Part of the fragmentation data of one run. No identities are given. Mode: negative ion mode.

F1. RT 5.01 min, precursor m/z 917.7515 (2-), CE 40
140.011 (460)
182.021 (179)
221.066 (242)
383.120 (193)
727.226 (167)
767.721 (493)
808.246 (205)
808.738 (155)
817.732 (640)
818.230 (264)
858.739 (166)
867.740 (999)
868.238 (359)
917.747 (542)

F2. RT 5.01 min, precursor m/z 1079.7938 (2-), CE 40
182.020 (212)
221.065 (220)
303.440 (219)
383.116 (196)
545.171 (212)
929.774 (276)
930.279 (224)
970.298 (259)
979.779 (370)
980.286 (387)
1020.781 (288)
1029.790 (999)
1030.293 (632)
1079.797 (709)

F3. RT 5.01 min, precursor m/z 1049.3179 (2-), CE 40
161.045 (191)
221.066 (535)
303.440 (192)
383.120 (627)
545.173 (304)
707.228 (209)
808.251 (418)
808.755 (164)
889.283 (468)
889.779 (376)
990.284 (191)
999.304 (999)
999.810 (678)
1000.309 (275)

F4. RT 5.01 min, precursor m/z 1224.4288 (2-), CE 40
177.016 (23)
214.071 (134)
216.051 (28)
221.006 (30)
280.044 (101)
300.072 (19)
449.177 (21)
688.218 (62)
887.267 (26)
1130.891 (38)
1131.386 (30)
1215.434 (27)
1215.927 (28)
1224.411 (999)

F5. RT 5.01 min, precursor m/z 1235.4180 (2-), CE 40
214.071 (60)
221.006 (31)
280.043 (155)
543.084 (37)
670.209 (27)
688.218 (44)
887.267 (25)
1091.356 (35)
1141.884 (36)
1142.377 (39)
1225.421 (29)
1225.920 (26)
1226.422 (26)
1235.422 (999)

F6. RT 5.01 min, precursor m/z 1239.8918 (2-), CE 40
171.969 (42)
213.980 (41)
214.071 (83)
218.179 (37)
225.980 (49)
299.981 (37)
503.096 (36)
720.158 (53)
1146.353 (36)
1146.857 (33)
1230.895 (32)
1231.396 (43)
1231.896 (41)
1239.896 (999)

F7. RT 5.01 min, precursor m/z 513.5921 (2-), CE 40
78.958 (414)
96.968 (113)
111.019 (396)
134.046 (999)
193.974 (70)
211.001 (265)
217.048 (128)
217.084 (298)
261.074 (301)
303.423 (145)
303.463 (160)
513.594 (125)
697.903 (132)
766.113 (154)

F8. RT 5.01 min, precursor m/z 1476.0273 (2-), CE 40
214.071 (312)
216.051 (124)
217.643 (235)
505.159 (71)
523.167 (999)
524.170 (163)
1213.442 (244)
1213.939 (334)
1214.432 (173)
1214.950 (74)
1466.536 (99)
1476.043 (882)
2427.879 (209)
2428.875 (145)

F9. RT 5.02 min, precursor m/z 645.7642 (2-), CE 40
99.007 (84)
100.039 (91)
103.170 (63)
126.169 (62)
128.034 (354)
147.806 (69)
189.087 (73)
217.080 (60)
217.808 (73)
303.452 (100)
636.772 (66)
645.764 (999)
695.112 (82)

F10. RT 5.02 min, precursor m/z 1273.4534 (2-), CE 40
214.072 (163)
216.050 (49)
300.073 (62)
1120.033 (54)
1192.442 (170)
1192.945 (126)
1213.965 (73)
1214.416 (67)
1224.432 (94)
1224.919 (101)
1225.432 (65)
1235.921 (49)
1264.942 (55)
1273.457 (999)

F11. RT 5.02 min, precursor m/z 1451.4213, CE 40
101.023 (159)
113.023 (198)
131.034 (160)
161.044 (106)
217.935 (999)
221.066 (390)
383.119 (544)
535.584 (89)
545.174 (201)
1251.394 (116)
1287.171 (101)
1351.405 (274)
1360.582 (101)
1451.406 (205)

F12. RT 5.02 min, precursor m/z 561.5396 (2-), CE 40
78.958 (999)
106.773 (151)
217.857 (145)
217.886 (217)
217.919 (981)
217.952 (314)
303.461 (224)
561.544 (220)

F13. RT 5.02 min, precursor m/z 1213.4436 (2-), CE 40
186.076 (12)
198.040 (28)
214.071 (174)
216.051 (47)
258.062 (14)
300.072 (32)
303.472 (12)
1113.917 (21)
1114.412 (20)
1119.901 (13)
1204.438 (24)
1204.933 (25)
1205.432 (13)
1213.430 (999)

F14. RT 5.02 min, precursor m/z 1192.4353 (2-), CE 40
186.076 (18)
198.040 (25)
214.071 (154)
216.051 (40)
258.061 (13)
298.096 (11)
300.072 (27)
1092.912 (21)
1093.411 (17)
1098.895 (12)
1183.435 (28)
1183.927 (28)
1184.422 (11)
1192.440 (999)

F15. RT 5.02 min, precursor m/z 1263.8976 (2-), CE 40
198.039 (20)
208.978 (34)
214.072 (102)
216.051 (25)
473.086 (20)
715.155 (21)
1214.439 (96)
1214.923 (47)
1240.401 (55)
1240.896 (42)
1241.396 (43)
1245.400 (28)
1245.890 (33)
1263.904 (999)

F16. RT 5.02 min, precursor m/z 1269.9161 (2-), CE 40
186.077 (490)
214.072 (218)
280.043 (975)
543.084 (234)
887.272 (314)
1072.335 (999)
1072.834 (812)
1073.330 (417)
1213.440 (903)
1213.934 (809)
1214.430 (428)
1235.425 (414)
1235.915 (303)
1251.387 (295)

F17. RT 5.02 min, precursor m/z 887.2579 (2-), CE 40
221.066 (240)
383.118 (430)
545.172 (250)
646.195 (514)
646.700 (190)
677.217 (274)
707.229 (176)
727.221 (733)
727.720 (350)
777.234 (190)
828.254 (174)
837.254 (999)
837.755 (469)
887.250 (464)

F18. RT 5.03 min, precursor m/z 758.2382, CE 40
59.018 (225)
74.023 (246)
78.958 (286)
128.034 (999)
172.041 (283)
198.027 (224)
288.967 (269)
499.072 (281)
587.858 (261)
730.420 (264)
758.235 (415)

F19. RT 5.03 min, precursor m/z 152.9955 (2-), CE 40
64.998 (187)
82.029 (450)
89.003 (338)
102.999 (270)
104.994 (999)
108.987 (732)
110.000 (169)
112.040 (564)
125.024 (175)
132.990 (558)
137.995 (324)
152.996 (729)
285.771 (155)
303.437 (271)

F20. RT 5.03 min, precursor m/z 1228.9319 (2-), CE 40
214.071 (414)
216.050 (108)
1212.438 (264)
1212.937 (267)
1213.436 (426)
1213.932 (236)
1214.440 (109)
1224.410 (214)
1224.917 (180)
1225.438 (92)
1228.934 (999)
1232.412 (153)
1232.924 (143)
1233.417 (95)

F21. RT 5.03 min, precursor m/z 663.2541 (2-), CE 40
105.517 (85)
128.034 (639)
130.259 (81)
148.365 (90)
168.656 (75)
170.666 (82)
189.087 (134)
283.411 (92)
303.447 (215)
663.251 (999)
962.634 (97)
1160.479 (87)

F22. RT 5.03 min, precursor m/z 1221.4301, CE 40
85.028 (988)
90.096 (258)
99.044 (246)
100.039 (999)
109.029 (234)
115.003 (548)
127.039 (524)
170.046 (331)
214.071 (609)
299.313 (268)
696.243 (582)
1147.111 (289)

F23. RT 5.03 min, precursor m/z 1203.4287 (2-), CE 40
177.016 (22)
214.072 (120)
216.050 (26)
221.006 (24)
280.043 (78)
303.457 (27)
688.219 (44)
1109.878 (19)
1194.420 (32)
1203.426 (999)
1204.935 (29)
1213.434 (53)
1213.948 (35)
1214.451 (25)

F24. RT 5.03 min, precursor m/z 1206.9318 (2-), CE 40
210.594 (67)
214.071 (335)
216.049 (68)
300.072 (82)
303.442 (87)
446.141 (64)
1206.927 (999)
1212.642 (87)
1213.436 (101)
1213.938 (108)
1214.448 (128)
1215.419 (74)
2096.617 (86)
2174.808 (78)

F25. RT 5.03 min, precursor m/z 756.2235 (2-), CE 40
113.023 (311)
221.067 (293)
303.451 (312)
383.119 (353)
535.160 (188)
544.167 (191)
545.172 (221)
565.170 (657)
565.675 (231)
625.191 (195)
646.197 (999)
646.701 (319)
698.306 (184)
756.215 (427)

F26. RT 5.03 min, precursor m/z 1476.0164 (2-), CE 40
214.071 (515)
216.050 (223)
300.073 (127)
318.084 (82)
505.158 (90)
523.167 (999)
524.171 (127)
1213.440 (407)
1213.941 (525)
1214.438 (252)
1466.542 (189)
1467.040 (135)
2427.978 (183)
2428.893 (164)

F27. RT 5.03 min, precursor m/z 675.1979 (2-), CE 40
99.007 (464)
101.023 (199)
113.023 (161)
218.274 (368)
218.301 (999)
383.119 (304)
463.141 (228)
484.146 (290)
515.163 (256)
535.155 (186)
544.159 (187)
545.173 (246)
565.170 (541)
1246.423 (160)

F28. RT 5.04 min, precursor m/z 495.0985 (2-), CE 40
73.498 (165)
78.958 (564)
108.665 (153)
154.221 (168)
218.490 (999)
218.517 (505)
225.934 (160)
334.580 (174)
495.100 (339)
537.302 (201)
591.068 (187)
592.491 (170)
634.165 (174)

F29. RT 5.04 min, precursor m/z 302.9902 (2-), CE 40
54.140 (517)
59.557 (504)
61.300 (533)
79.542 (579)
114.003 (511)
155.444 (500)
220.245 (681)
220.292 (569)
224.848 (999)
519.702 (564)
554.045 (530)

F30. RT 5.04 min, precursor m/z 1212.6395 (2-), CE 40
186.076 (72)
198.040 (158)
214.071 (999)
216.050 (269)
258.061 (84)
300.072 (177)
303.347 (96)
318.082 (61)
1020.371 (62)
1113.915 (169)
1119.898 (86)
1176.440 (80)
1204.436 (184)

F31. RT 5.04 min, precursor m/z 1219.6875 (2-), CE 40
214.071 (458)
280.045 (116)
300.072 (92)
1186.098 (119)
1213.450 (635)
1213.940 (999)
1214.437 (644)
1214.933 (220)
1215.453 (105)
1224.433 (622)
1224.928 (870)
1225.428 (558)
1225.928 (236)
1226.423 (101)

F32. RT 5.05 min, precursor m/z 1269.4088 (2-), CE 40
186.076 (352)
218.014 (206)
280.043 (922)
543.084 (290)
887.268 (314)
1072.335 (999)
1072.837 (721)
1073.336 (281)
1213.443 (558)
1213.934 (487)
1214.428 (193)
1235.423 (330)
1235.919 (305)
1251.397 (242)

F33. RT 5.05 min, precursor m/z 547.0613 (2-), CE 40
78.958 (999)
115.139 (95)
128.034 (128)
272.090 (121)
303.438 (131)
547.061 (540)
676.487 (107)
694.142 (126)

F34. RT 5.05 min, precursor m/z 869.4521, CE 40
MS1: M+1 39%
88.039 (377)
127.050 (667)
224.102 (408)
287.291 (306)
695.819 (498)
695.945 (410)
825.428 (999)
869.457 (715)

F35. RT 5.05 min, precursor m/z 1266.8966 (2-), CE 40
186.076 (111)
217.920 (449)
280.044 (136)
296.008 (245)
577.061 (166)
887.261 (99)
903.233 (131)
1069.325 (999)
1069.826 (771)
1070.327 (333)
1243.406 (335)
1243.899 (255)
1244.409 (110)
1266.888 (104)

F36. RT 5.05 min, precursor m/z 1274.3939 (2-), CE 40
214.072 (999)
303.454 (449)
1193.449 (400)
1225.438 (861)
1225.953 (277)
1251.387 (698)
1251.891 (660)
1252.395 (445)
1265.382 (408)
1265.889 (291)
1266.395 (336)
1275.895 (316)
1619.451 (279)
2299.736 (407)

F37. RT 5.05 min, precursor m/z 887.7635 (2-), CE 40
221.067 (449)
303.453 (288)
383.120 (574)
545.174 (418)
646.197 (608)
677.220 (295)
695.578 (287)
727.220 (939)
727.727 (297)
837.254 (999)
837.759 (521)
838.253 (265)
869.279 (263)
887.763 (449)

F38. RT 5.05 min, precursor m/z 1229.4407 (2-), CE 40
214.071 (455)
216.050 (128)
300.072 (94)
1212.938 (238)
1213.435 (391)
1213.934 (416)
1214.450 (116)
1220.421 (98)
1224.429 (187)
1224.940 (130)
1225.420 (106)
1229.424 (999)
1233.420 (90)
1235.436 (104)

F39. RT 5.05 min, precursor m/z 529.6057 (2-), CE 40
78.958 (706)
96.968 (192)
100.003 (999)
111.019 (454)
134.046 (175)
144.029 (899)
148.062 (535)
211.001 (273)
217.803 (172)
217.829 (85)
346.056 (134)
609.156 (122)
915.185 (542)
916.195 (90)

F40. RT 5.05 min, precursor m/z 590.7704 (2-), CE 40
88.039 (356)
113.034 (999)
127.050 (197)
201.098 (339)
223.423 (242)
223.446 (208)
264.110 (240)
458.700 (159)
480.715 (390)
559.752 (262)
581.763 (603)
582.272 (233)
590.772 (879)
605.322 (224)

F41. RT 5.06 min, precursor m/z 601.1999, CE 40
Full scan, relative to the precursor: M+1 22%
53.967 (80)
78.958 (140)
82.875 (77)
87.070 (74)
91.115 (75)
92.099 (76)
102.055 (255)
128.034 (999)
146.044 (512)
382.313 (84)
408.424 (91)
518.135 (91)
572.985 (79)
601.194 (381)

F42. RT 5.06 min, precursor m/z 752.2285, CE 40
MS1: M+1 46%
58.970 (388)
128.034 (801)
161.187 (369)
168.027 (752)
224.941 (365)
482.387 (333)
752.232 (999)

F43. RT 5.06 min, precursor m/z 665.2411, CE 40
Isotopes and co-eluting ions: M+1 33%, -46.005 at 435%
91.871 (91)
102.055 (127)
128.034 (495)
146.044 (118)
178.045 (90)
218.010 (999)
310.977 (93)
621.258 (140)

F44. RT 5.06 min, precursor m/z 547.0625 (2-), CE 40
78.958 (999)
112.279 (92)
124.719 (100)
157.917 (86)
232.603 (92)
294.252 (92)
303.457 (254)
479.314 (93)
522.413 (92)
547.063 (343)
696.110 (182)
822.045 (105)
1015.156 (119)
1088.036 (109)

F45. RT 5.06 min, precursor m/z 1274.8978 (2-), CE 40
214.071 (95)
300.072 (58)
303.453 (137)
697.986 (51)
928.673 (47)
1225.447 (105)
1226.433 (54)
1235.396 (55)
1251.381 (98)
1251.889 (101)
1252.378 (110)
1256.388 (82)
1265.394 (71)
1274.903 (999)

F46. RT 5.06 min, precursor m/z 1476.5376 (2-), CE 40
214.071 (350)
216.051 (132)
218.352 (376)
300.074 (95)
523.168 (431)
524.172 (123)
1213.442 (244)
1213.943 (319)
1214.434 (274)
1214.944 (124)
1467.033 (146)
1467.511 (96)
1476.537 (999)
2428.888 (106)

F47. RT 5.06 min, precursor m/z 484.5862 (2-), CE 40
78.958 (319)
79.411 (166)
90.314 (185)
125.724 (172)
134.046 (999)
180.034 (309)
187.667 (154)
218.303 (160)
218.344 (612)
218.389 (209)
218.423 (173)
224.842 (214)
278.890 (154)
809.875 (190)

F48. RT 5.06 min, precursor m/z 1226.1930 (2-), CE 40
177.016 (200)
214.071 (999)
215.075 (215)
216.049 (241)
221.006 (249)
280.043 (815)
281.047 (199)
688.218 (356)
689.221 (289)
1081.368 (204)
1131.892 (396)
1132.386 (331)
1216.434 (385)
1216.926 (348)

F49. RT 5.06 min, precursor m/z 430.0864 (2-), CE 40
78.958 (999)
99.736 (71)
134.047 (125)
204.051 (149)
218.751 (296)
218.789 (184)
236.078 (73)
303.446 (129)
382.552 (184)
584.805 (80)
629.847 (69)
686.133 (70)
695.429 (96)
695.550 (83)

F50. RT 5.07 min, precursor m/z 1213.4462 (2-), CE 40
186.076 (79)
198.040 (143)
214.071 (999)
215.075 (75)
216.051 (263)
258.062 (72)
300.072 (179)
303.470 (57)
318.083 (58)
1113.920 (85)
1114.415 (92)
1204.439 (109)
1204.936 (102)
1205.432 (55)

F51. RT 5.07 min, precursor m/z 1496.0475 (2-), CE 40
214.071 (234)
216.051 (88)
258.061 (23)
300.072 (54)
318.082 (29)
1192.437 (32)
1192.930 (25)
1213.442 (37)
1396.530 (19)
1397.017 (23)
1487.044 (81)
1487.543 (114)
1488.040 (58)
1496.050 (999)

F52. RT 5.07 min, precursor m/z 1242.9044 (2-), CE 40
186.077 (75)
214.071 (201)
280.044 (224)
296.009 (125)
577.063 (102)
688.219 (81)
1069.328 (440)
1069.830 (360)
1070.327 (91)
1224.452 (196)
1224.933 (999)
1225.426 (609)
1225.928 (237)
1242.923 (689)

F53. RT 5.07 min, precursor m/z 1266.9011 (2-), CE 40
280.045 (168)
296.009 (197)
303.446 (97)
577.061 (155)
695.905 (104)
887.271 (85)
1069.325 (999)
1069.825 (689)
1070.331 (225)
1235.416 (140)
1243.407 (326)
1243.898 (308)
1244.411 (138)
1266.893 (143)

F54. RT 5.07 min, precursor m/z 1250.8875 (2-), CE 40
171.970 (48)
214.072 (56)
225.980 (50)
280.044 (59)
311.981 (67)
503.099 (50)
720.155 (72)
1077.318 (66)
1077.809 (90)
1157.347 (76)
1157.847 (80)
1232.906 (92)
1233.410 (49)
1250.888 (999)

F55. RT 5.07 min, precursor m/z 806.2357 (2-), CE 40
113.023 (266)
117.018 (245)
179.056 (182)
221.066 (309)
221.207 (468)
383.121 (360)
545.171 (187)
565.169 (243)
596.189 (209)
646.197 (614)
646.701 (253)
756.227 (999)
756.727 (181)
806.233 (624)

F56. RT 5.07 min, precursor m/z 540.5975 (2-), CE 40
78.958 (669)
100.003 (709)
111.019 (313)
128.034 (234)
144.029 (999)
148.062 (886)
211.000 (188)
303.432 (288)
303.466 (295)
396.971 (168)
459.684 (311)
495.692 (186)
695.764 (277)
937.171 (542)

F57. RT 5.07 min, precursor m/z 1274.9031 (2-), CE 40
198.041 (64)
214.071 (133)
280.043 (108)
303.430 (93)
303.463 (90)
694.135 (69)
1225.441 (193)
1225.931 (96)
1251.393 (132)
1251.912 (76)
1256.386 (92)
1265.408 (76)
1274.889 (999)
2301.007 (90)

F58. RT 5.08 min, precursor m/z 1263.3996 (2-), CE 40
186.077 (23)
208.978 (40)
214.070 (79)
216.051 (30)
303.461 (27)
318.084 (23)
1213.439 (31)
1214.438 (117)
1214.923 (45)
1240.403 (71)
1240.903 (38)
1241.409 (31)
1254.407 (30)
1263.406 (999)

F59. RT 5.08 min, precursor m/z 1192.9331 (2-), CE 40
186.077 (20)
198.041 (34)
214.071 (210)
215.075 (15)
216.050 (60)
219.779 (24)
300.072 (44)
999.370 (16)
1092.917 (17)
1093.421 (18)
1098.897 (22)
1183.426 (26)
1183.936 (29)
1192.930 (999)

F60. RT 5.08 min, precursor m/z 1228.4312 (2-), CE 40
198.039 (33)
214.071 (268)
216.052 (69)
258.062 (28)
300.071 (42)
303.440 (26)
1128.418 (42)
1134.403 (27)
1212.416 (27)
1213.440 (28)
1213.932 (61)
1214.447 (38)
1218.927 (52)
1228.428 (999)

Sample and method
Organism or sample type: Edwardsiella tarda
Mass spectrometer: Agilent 6470A
Preparation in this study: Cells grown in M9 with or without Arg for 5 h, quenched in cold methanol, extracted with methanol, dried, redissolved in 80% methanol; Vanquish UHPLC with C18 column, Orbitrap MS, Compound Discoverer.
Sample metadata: material: Bacterial cells; strain: ATCC 15947; treatment: exogenous L-arginine; medium: M9 minimal medium; time: 5 h
Project: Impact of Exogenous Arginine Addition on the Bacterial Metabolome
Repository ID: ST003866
